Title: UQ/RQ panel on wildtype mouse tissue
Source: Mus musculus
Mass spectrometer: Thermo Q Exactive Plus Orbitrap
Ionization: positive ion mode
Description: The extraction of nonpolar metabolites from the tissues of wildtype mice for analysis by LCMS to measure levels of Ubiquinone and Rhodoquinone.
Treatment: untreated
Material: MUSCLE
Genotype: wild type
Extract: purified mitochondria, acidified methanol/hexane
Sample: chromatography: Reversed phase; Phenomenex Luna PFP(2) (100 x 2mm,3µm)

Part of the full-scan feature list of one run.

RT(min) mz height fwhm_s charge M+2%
0.05 811.600 1.2e4 2 - -
0.06 787.613 2.2e4 2 - -
0.07 748.590 1.4e4 1 - -
0.13 811.597 1.5e4 3 - -
0.13 748.586 1.5e4 2 - -
0.13 754.562 1.4e4 1 - -
0.18 887.568 1.5e4 10 - -
0.18 811.599 1.3e4 3 - -
0.20 834.621 1.4e4 1 - -
0.20 887.574 1.3e4 3 - -
0.22 804.587 1.2e4 7 - -
0.23 819.601 1.3e4 3 1 -
0.25 834.603 1.3e4 13 - -
0.28 811.597 1.4e4 9 - -
0.34 718.551 1.3e4 2 - -
0.38 816.696 1.2e4 1 - -
0.38 752.563 1.9e4 3 - -
0.38 637.739 1.3e4 1 - -
0.40 834.619 1.2e4 2 - -
0.40 787.612 2.4e4 2 - -
0.43 628.543 1.7e4 1 - -
0.44 811.602 1.6e4 1 - -
0.44 628.386 1.2e4 1 2 -
0.44 628.535 1.9e4 1 - -
0.44 694.423 1.4e4 4 - -
0.44 772.588 1.3e4 3 - -
0.44 716.436 1.2e4 5 2 -
0.45 672.410 1.6e4 3 2 -
0.45 606.369 2.0e4 4 - -
0.45 650.396 1.7e4 4 - -
0.46 628.386 1.4e4 2 1 -
0.46 718.565 1.7e4 2 - -
0.46 793.585 1.4e4 2 - -
0.46 887.566 2.0e4 20 1 -
0.47 730.573 3.2e4 4 - -
0.47 838.543 2.5e4 7 - -
0.47 870.705 2.1e4 3 - -
0.47 809.588 1.3e4 5 - -
0.47 720.561 3.1e4 7 1 -
0.47 748.586 2.8e4 6 - -
0.47 834.614 2.6e4 4 - -
0.47 765.181 2.6e4 3 1 36
0.47 797.592 2.2e4 3 - -
0.47 841.571 1.9e4 3 - -
0.47 703.544 1.8e4 4 - -
0.47 635.464 1.8e4 2 - -
0.47 616.469 1.8e4 2 - -
0.47 641.369 1.5e4 3 1 -
0.47 774.602 1.5e4 3 - -
0.47 770.573 1.5e4 6 - -
0.47 894.686 1.3e4 1 - -
0.47 823.139 1.2e4 3 - -
0.47 787.595 5.1e4 5 - -
0.47 807.575 4.3e4 4 1 -
0.47 754.570 3.4e4 3 1 -
0.47 954.789 3.2e4 3 1 -
0.47 678.480 3.1e4 5 - -
0.47 846.616 2.7e4 7 1 -
0.47 665.465 2.2e4 2 - -
0.47 724.530 2.2e4 3 - -
0.47 644.500 2.2e4 4 1 -
0.47 688.527 2.1e4 2 - -
0.47 709.518 2.0e4 2 - -
0.47 750.540 1.9e4 3 1 -
0.47 737.579 1.5e4 5 - -
0.47 872.643 1.4e4 4 - -
0.47 621.436 1.4e4 3 - -
0.47 625.519 1.3e4 6 - -
0.47 871.697 1.3e4 3 - -
0.47 624.507 1.3e4 3 - -
0.47 813.534 4.2e4 4 1 -
0.47 752.558 4.2e4 5 1 -
0.47 778.577 3.7e4 3 1 -
0.47 926.759 2.8e4 3 1 -
0.47 628.523 2.6e4 2 - -
0.47 804.594 2.4e4 4 1 -
0.47 817.462 2.3e4 4 1 -
0.47 886.762 2.2e4 3 1 -
0.47 715.208 2.1e4 1 - -
0.47 744.572 2.0e4 5 1 -
0.47 672.526 1.9e4 4 1 -
0.47 707.221 1.9e4 3 - -
0.47 819.607 1.7e4 2 1 -
0.47 767.552 1.7e4 4 - -
0.47 614.485 1.4e4 6 1 -
0.47 785.593 1.4e4 4 - -
0.47 658.509 1.4e4 3 - -
0.47 731.578 1.4e4 5 - -
0.48 796.588 4.1e4 4 - -
0.48 929.776 3.9e4 3 1 -
0.48 728.564 2.4e4 4 - -
0.48 716.553 2.1e4 5 1 -
0.48 858.706 2.1e4 3 1 -
0.48 844.675 1.9e4 3 - -
0.48 757.562 1.9e4 4 - -
0.48 610.625 1.9e4 2 1 -
0.48 832.601 1.7e4 2 1 -
0.48 600.465 1.7e4 2 - -
0.48 642.515 1.5e4 4 1 -
0.48 660.492 1.5e4 2 1 -
0.48 794.585 1.4e4 6 - -
0.48 687.432 1.4e4 3 - -
0.48 643.407 1.4e4 3 - -
0.48 702.266 1.3e4 2 - -
0.48 693.520 1.3e4 5 - -
0.48 722.503 2.8e4 3 1 -
0.48 811.594 2.8e4 3 - -
0.48 776.565 2.7e4 4 1 -
0.48 772.603 1.8e4 4 - -
0.48 874.635 1.8e4 2 - -
0.48 769.563 1.6e4 3 - -
0.48 729.558 1.3e4 4 - -
0.48 725.521 1.2e4 4 - -
0.48 704.533 1.2e4 2 - -
0.48 952.771 1.2e4 3 1 -
0.48 696.436 4.4e4 2 1 -
0.48 740.453 2.5e4 2 - -
0.48 793.569 1.2e4 2 - -
0.48 686.539 1.2e4 4 - -
0.52 628.539 2.1e4 2 - -
0.52 804.583 1.3e4 1 - -
0.52 905.593 1.3e4 2 - -
0.52 754.564 1.3e4 2 - -
0.57 756.550 1.3e4 2 - -
0.62 814.690 1.6e4 2 - -
0.63 722.501 1.6e4 9 - -
0.63 718.558 1.3e4 25 - -
0.64 606.554 1.3e4 4 - -
0.64 747.582 3.4e4 8 - -
0.64 752.558 2.0e4 3 - -
0.64 804.587 1.4e4 4 - -
0.64 627.536 4.2e4 207 1 -
0.64 678.475 1.8e4 3 - -
0.65 796.583 2.0e4 13 - -
0.65 787.594 2.9e4 43 - -
0.65 789.635 2.1e4 7 - -
0.65 720.569 1.8e4 2 1 -
0.65 754.568 1.3e4 3 - -
0.65 620.363 1.2e4 1 - -
0.65 678.481 1.8e4 4 - -
0.66 846.619 1.7e4 9 - -
0.67 616.466 1.9e4 3 1 -
0.67 752.552 2.0e4 5 - -
0.67 754.557 1.3e4 1 - -
0.67 814.549 1.8e4 5 - -
0.67 811.601 1.5e4 3 - -
0.68 814.696 2.0e4 6 - -
0.69 674.508 1.2e4 2 1 -
0.69 834.619 1.2e4 2 - -
0.71 765.545 1.8e4 17 - -
0.72 887.568 1.6e4 16 - -
0.72 600.471 1.3e4 7 1 -
0.72 814.549 1.9e4 9 - -
0.72 692.522 1.5e4 25 - -
0.73 720.562 1.9e4 25 - -
0.73 904.590 2.7e4 83 1 -
0.74 623.505 1.5e4 44 - -
0.74 722.496 1.5e4 1 - -
0.75 833.435 1.6e4 3 - -
0.75 752.542 1.5e4 2 - -
0.75 709.508 1.4e4 14 - -
0.76 610.185 2.8e4 209 - -
0.76 811.593 1.4e4 4 - -
0.77 621.441 1.2e4 18 - -
0.78 722.501 1.5e4 5 - -
0.78 752.553 1.9e4 4 - -
0.79 748.577 1.7e4 5 - -
0.79 757.559 1.4e4 74 - -
0.83 752.545 1.7e4 1 - -
0.83 804.587 1.2e4 9 - -
0.83 789.633 2.0e4 10 - -
0.83 816.712 1.7e4 16 - -
0.84 628.543 1.7e4 2 - -
0.84 884.597 1.7e4 2 - -
0.85 747.583 3.0e4 11 1 -
0.85 840.570 4.0e4 3 1 -
0.86 834.618 1.3e4 3 - -
0.87 846.618 1.7e4 14 - -
0.87 781.595 2.1e4 30 - -
0.88 813.539 2.4e4 119 - -
0.88 789.617 1.9e4 3 - -
0.88 748.571 1.3e4 1 - -
0.89 688.586 1.6e4 2 - -
0.89 887.562 1.6e4 2 - -
0.89 834.602 1.5e4 6 - -
0.89 789.469 4.3e4 2 - -
0.89 838.544 2.0e4 30 - -
0.89 901.747 1.8e4 76 - -
0.90 814.696 2.0e4 12 - -
0.90 811.600 1.6e4 8 - -
0.90 887.567 1.7e4 76 - -
0.90 804.588 1.4e4 10 - -
0.92 864.637 2.0e4 2 - -
0.93 854.583 1.7e4 4 - -
0.93 754.556 1.4e4 8 - -
0.94 810.598 3.1e4 21 - -
0.95 820.604 3.7e4 3 1 28
0.95 752.547 1.9e4 2 - -
0.95 748.585 1.6e4 1 - -
0.96 811.566 1.6e4 3 - -
